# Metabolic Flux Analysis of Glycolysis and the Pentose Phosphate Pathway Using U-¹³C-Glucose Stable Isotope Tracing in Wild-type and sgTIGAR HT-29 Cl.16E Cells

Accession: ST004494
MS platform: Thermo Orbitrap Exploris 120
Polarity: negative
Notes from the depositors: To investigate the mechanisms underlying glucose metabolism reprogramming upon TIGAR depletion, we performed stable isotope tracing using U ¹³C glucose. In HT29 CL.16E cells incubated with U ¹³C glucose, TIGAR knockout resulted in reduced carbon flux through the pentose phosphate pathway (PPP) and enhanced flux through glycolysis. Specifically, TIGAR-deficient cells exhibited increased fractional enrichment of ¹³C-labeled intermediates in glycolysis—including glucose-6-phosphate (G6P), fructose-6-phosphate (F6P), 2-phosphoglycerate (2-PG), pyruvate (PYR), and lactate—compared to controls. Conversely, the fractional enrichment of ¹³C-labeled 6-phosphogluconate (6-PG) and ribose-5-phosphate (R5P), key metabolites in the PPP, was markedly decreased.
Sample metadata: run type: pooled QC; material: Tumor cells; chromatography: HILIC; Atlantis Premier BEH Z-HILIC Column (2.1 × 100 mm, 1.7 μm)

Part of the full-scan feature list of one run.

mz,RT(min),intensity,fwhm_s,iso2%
231.0622,5.60,8.2e5,2,-
78.9590,5.60,5.7e5,3,-
282.0383,5.60,4.6e5,4,-
748.0150,5.60,4.3e5,4,-
135.0424,5.60,4.1e5,2,-
101.0244,5.60,4.0e5,3,-
160.0253,5.60,3.9e5,3,-
713.0331,5.60,3.8e5,4,-
217.0465,5.60,2.7e5,3,-
116.0717,5.60,2.3e5,27,-
820.0359,5.60,2.1e5,2,-
333.0593,5.60,2.0e5,4,-
121.0156,5.60,2.0e5,4,-
798.0540,5.60,2.0e5,3,-
104.0129,5.60,1.6e5,4,-
754.0213,5.60,1.4e5,4,-
145.0143,5.60,1.4e5,3,-
681.5351,5.60,1.3e5,3,-
143.9915,5.60,2.2e5,2,-
192.9113,5.60,1.3e5,2,-
146.9660,5.61,1.2e6,2,-
195.9058,5.61,3.0e5,19,-
154.9474,5.61,1.3e5,2,-
176.8953,5.61,1.2e5,4,-
521.0143,5.62,4.8e5,4,-
499.0333,5.62,4.3e5,4,-
396.1147,5.62,1.6e5,3,-
693.0413,5.63,1.0e6,3,-
439.0113,5.63,4.8e5,4,-
614.1004,5.63,4.1e5,2,-
839.0760,5.63,3.2e5,2,-
665.0511,5.63,3.0e5,2,-
483.0426,5.63,2.3e5,2,-
454.9851,5.63,2.2e5,4,-
1007.5917,5.63,1.8e5,2,-
143.0462,5.63,1.7e5,4,-
636.0822,5.63,1.7e5,2,-
715.0219,5.63,1.7e5,3,-
797.0263,5.63,1.5e5,3,-
704.0323,5.63,1.3e5,2,-
